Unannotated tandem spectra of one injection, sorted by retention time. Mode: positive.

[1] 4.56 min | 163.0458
80.9454 7
84.9602 5
98.9558 3
105.0339 8
116.9663 17
122.0191 8
138.0343 7
139.9821 30
140.0297 100
163.0457 52

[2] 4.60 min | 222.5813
54.0345 13
56.9655 38
70.9810 4
84.9964 6
97.9917 5
100.0234 4
103.0069 23
107.9759 5
121.0173 9
125.9863 6
140.0017 5
158.0122 4
158.9697 6
163.0176 9
170.0122 8
171.9915 6
174.9848 4
176.9804 100
181.0281 4
181.9859 9
182.0117 5
184.0279 14
188.0229 25
194.9915 13
199.9964 74
200.0226 5
202.0387 27
206.0334 4

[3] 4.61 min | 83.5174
56.0502 77
70.1688 100

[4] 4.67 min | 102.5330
56.9655 100
70.0131 8
79.0184 37
88.0235 23

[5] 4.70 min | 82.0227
56.9655 100
63.9260 2
65.0690 3
79.0184 12

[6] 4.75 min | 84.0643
56.0502 100
67.0546 3

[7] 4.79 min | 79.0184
51.6799 6
54.8081 7
55.9642 6
61.0113 13
63.9985 40
70.5433 13
70.5471 19
79.0217 100

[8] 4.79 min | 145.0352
60.9871 5
78.9976 7
84.9600 2
97.0079 11
104.0088 3
121.9662 4
122.0193 100
145.0350 12

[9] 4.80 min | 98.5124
56.9655 100
70.0657 3

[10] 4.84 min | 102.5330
56.9655 100
70.0130 12
79.0184 38
88.0235 22

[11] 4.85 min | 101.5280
56.9655 100
70.0131 19
79.0183 52
88.0235 16

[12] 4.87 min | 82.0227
54.1447 2
56.9655 100
57.5094 3
63.5706 3
67.5105 15
71.3033 7
76.5156 6
79.0181 5

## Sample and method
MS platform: Q Exactive Plus
State: MO
Extract: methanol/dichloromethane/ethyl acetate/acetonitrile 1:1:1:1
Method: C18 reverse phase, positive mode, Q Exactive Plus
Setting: city: Blue Springs
Material: backyard soil
Data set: Universtiy of Oklahoma USA soils 2019
Repository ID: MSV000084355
